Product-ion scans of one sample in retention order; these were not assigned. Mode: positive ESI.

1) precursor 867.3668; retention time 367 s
MZ = { 453.1676, 454.1721, 455.1703, 301.0608, 274.1432, 256.0122, 290.1147, 441.1437, 706.1607, 826.3595 };
I = { 999, 372, 187, 131, 115, 103, 101, 94, 94, 94 };

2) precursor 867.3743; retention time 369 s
MZ = { 453.1674, 454.1666, 455.1682, 456.1641, 490.1471, 230.1010, 295.8481, 293.2144, 296.8644, 317.9470 };
I = { 999, 322, 276, 98, 96, 88, 84, 82, 81, 81 };

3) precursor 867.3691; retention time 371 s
MZ = { 453.1686, 454.1710, 455.1723, 453.2257, 456.1773 };
I = { 999, 256, 116, 60, 50 };

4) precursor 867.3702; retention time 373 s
MZ = { 453.1664, 454.1696, 455.1672, 437.1935, 456.1715 };
I = { 999, 375, 104, 52, 41 };

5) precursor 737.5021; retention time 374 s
MZ = { 737.5011, 437.1886, 449.0698, 439.2043, 438.1971, 438.2425, 238.9622, 553.1434, 580.2085, 577.1003 };
I = { 999, 316, 167, 139, 125, 109, 99, 95, 95, 90 };

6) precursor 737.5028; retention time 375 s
MZ = { 737.4982, 438.1948, 442.8152, 256.9672, 113.1044, 429.1313, 130.0500, 413.2502, 256.0122, 461.2622 };
I = { 999, 137, 135, 120, 117, 115, 108, 108, 102, 100 };

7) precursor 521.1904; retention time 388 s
MZ = { 184.0740, 460.3025, 481.2291, 161.1363, 129.0568, 233.0504, 362.2363, 482.2119, 338.2777, 388.8899 };
I = { 999, 142, 134, 132, 122, 120, 120, 118, 116, 116 };

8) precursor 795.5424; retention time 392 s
MZ = { 795.5406, 472.2175, 741.2762, 117.0906, 222.9804, 644.2252, 404.1003, 588.3337, 118.0947, 570.2426 };
I = { 999, 125, 123, 117, 111, 111, 109, 107, 101, 101 };

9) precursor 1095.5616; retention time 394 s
MZ = { 526.2901, 568.3331, 548.2751, 527.2955, 571.2598, 570.2651, 524.2802, 508.2706, 569.3413, 528.2836 };
I = { 999, 521, 422, 354, 329, 278, 167, 140, 138, 122 };

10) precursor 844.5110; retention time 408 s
MZ = { 518.3204, 519.3249, 459.2452, 104.1080, 520.3343, 703.1006, 460.2465, 478.3236, 184.0742, 690.3924 };
I = { 999, 772, 316, 297, 130, 116, 112, 104, 100, 97 };

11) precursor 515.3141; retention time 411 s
MZ = { 459.2479, 104.1069, 314.2834, 371.1796, 339.3058, 333.0806, 95.8935, 133.0986, 179.9816, 301.1748 };
I = { 999, 373, 129, 129, 127, 118, 116, 116, 114, 112 };

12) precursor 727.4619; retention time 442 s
MZ = { 727.4569, 225.1140, 477.2335, 381.1478, 330.7632, 572.8734, 390.1967, 247.2125, 343.1396, 331.7943 };
I = { 999, 144, 144, 142, 136, 136, 128, 126, 126, 122 };

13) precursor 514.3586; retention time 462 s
MZ = { 257.2475, 301.2778, 329.9350, 171.0596, 180.9133, 267.1188, 233.0742, 500.3339, 169.1929, 177.1313 };
I = { 999, 999, 952, 937, 937, 890, 874, 859, 843, 827 };

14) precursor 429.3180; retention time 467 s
MZ = { 429.3185, 371.1623, 218.1273, 89.0588, 413.2627, 184.1147, 373.2719, 245.1850, 322.9859, 112.9862 };
I = { 999, 160, 149, 140, 138, 135, 135, 129, 127, 125 };

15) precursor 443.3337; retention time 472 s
MZ = { 443.3340, 184.0717, 193.0957, 285.2198, 301.0475, 246.8720, 377.2036, 211.1268, 142.9453, 271.2451 };
I = { 999, 218, 164, 160, 140, 129, 129, 123, 121, 119 };

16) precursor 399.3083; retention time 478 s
MZ = { 399.3100, 135.0829, 210.1171, 100.9675, 139.9218, 176.1120, 256.1144, 322.2256, 183.0563, 263.1190 };
I = { 999, 152, 134, 128, 128, 128, 120, 112, 110, 110 };

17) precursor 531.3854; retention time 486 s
MZ = { 531.3836, 105.0853, 231.0941, 181.0633, 345.2376, 391.3947, 357.2406, 444.9094, 489.3068, 493.2589 };
I = { 999, 121, 114, 108, 108, 108, 98, 98, 91, 88 };

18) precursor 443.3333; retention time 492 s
MZ = { 443.3343, 368.2616, 89.8975, 215.1227, 194.9869, 406.7944, 109.0986, 213.1882, 142.9476, 242.0731 };
I = { 999, 105, 102, 97, 94, 89, 85, 85, 83, 80 };

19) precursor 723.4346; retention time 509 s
MZ = { 373.2102, 374.2088, 399.0897, 554.3327, 389.2550, 357.2036, 343.0036, 381.1829, 352.2318, 185.0818 };
I = { 999, 195, 186, 162, 153, 144, 142, 142, 140, 137 };

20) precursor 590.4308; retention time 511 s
MZ = { 590.4250, 108.0918, 353.2804, 388.2942, 409.0988, 146.0947, 474.2891, 279.1955, 573.4059, 335.2464 };
I = { 999, 887, 862, 862, 837, 787, 787, 762, 750, 737 };

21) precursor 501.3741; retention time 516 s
MZ = { 501.3783, 297.2274, 129.0567, 457.2835, 342.8410, 399.3034, 291.2263, 269.1763, 399.2398, 467.0610 };
I = { 999, 107, 100, 97, 96, 96, 95, 86, 86, 85 };

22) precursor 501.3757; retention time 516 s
MZ = { 501.3731, 176.0696, 124.1011, 167.1026, 389.9803, 265.0601, 311.2130, 499.3347, 163.1079, 277.0704 };
I = { 999, 158, 120, 114, 112, 110, 110, 106, 99, 97 };

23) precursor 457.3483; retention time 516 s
MZ = { 457.3514, 148.0885, 191.0403, 118.0839, 455.7843, 184.0175, 204.0725, 428.2383, 396.8129, 301.2851 };
I = { 999, 111, 97, 95, 95, 88, 86, 86, 83, 75 };

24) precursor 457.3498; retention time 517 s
MZ = { 457.3486, 107.0836, 241.0998, 207.2082, 162.0891, 169.0019, 195.1368, 163.1131, 328.1904, 388.1808 };
I = { 999, 107, 94, 83, 82, 78, 78, 75, 74, 74 };

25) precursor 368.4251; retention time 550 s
MZ = { 368.4203, 324.3232, 81.0711, 325.3281, 102.9344, 191.1971, 322.3074, 175.1082, 311.9500, 257.9339 };
I = { 999, 462, 107, 104, 91, 88, 84, 81, 81, 80 };

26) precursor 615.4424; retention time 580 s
MZ = { 615.4430, 87.0462, 131.1291, 307.1865, 213.1214, 214.1470, 99.0749, 121.0990, 307.2248, 613.3484 };
I = { 999, 152, 142, 107, 106, 106, 99, 99, 97, 97 };

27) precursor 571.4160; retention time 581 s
MZ = { 571.4181, 569.3911, 183.0752, 115.9616, 123.0560, 178.8848, 183.1236, 272.9731, 255.2308, 345.2049 };
I = { 999, 152, 133, 119, 119, 117, 114, 114, 112, 107 };

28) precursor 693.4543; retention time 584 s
MZ = { 693.4520, 505.3474, 437.2213, 211.0929, 691.4572, 438.2043, 330.1628, 506.3604, 171.1014, 87.0443 };
I = { 999, 240, 156, 114, 96, 80, 57, 47, 40, 40 };

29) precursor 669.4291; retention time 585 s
MZ = { 669.4235, 87.0474, 145.0880, 200.1235, 483.3646, 227.1278, 397.2257, 229.1391, 203.1300, 667.3923 };
I = { 999, 268, 263, 259, 249, 245, 226, 212, 207, 202 };

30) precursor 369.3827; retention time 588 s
MZ = { 324.3279, 325.3299, 133.0870, 268.2606, 124.9973, 213.1125, 165.0925, 198.9117, 305.8080, 326.3416 };
I = { 999, 854, 695, 582, 476, 463, 443, 443, 443, 404 };

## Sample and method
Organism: Mus musculus
Acquired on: maXis
Health: healthy
Genotype: germ free
Sex: female
Method: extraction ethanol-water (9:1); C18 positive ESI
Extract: ethanol-water (9:1)
Title: 3D Germ Free and Specific Pathogen Free Mice
Tags: mouse
Accession: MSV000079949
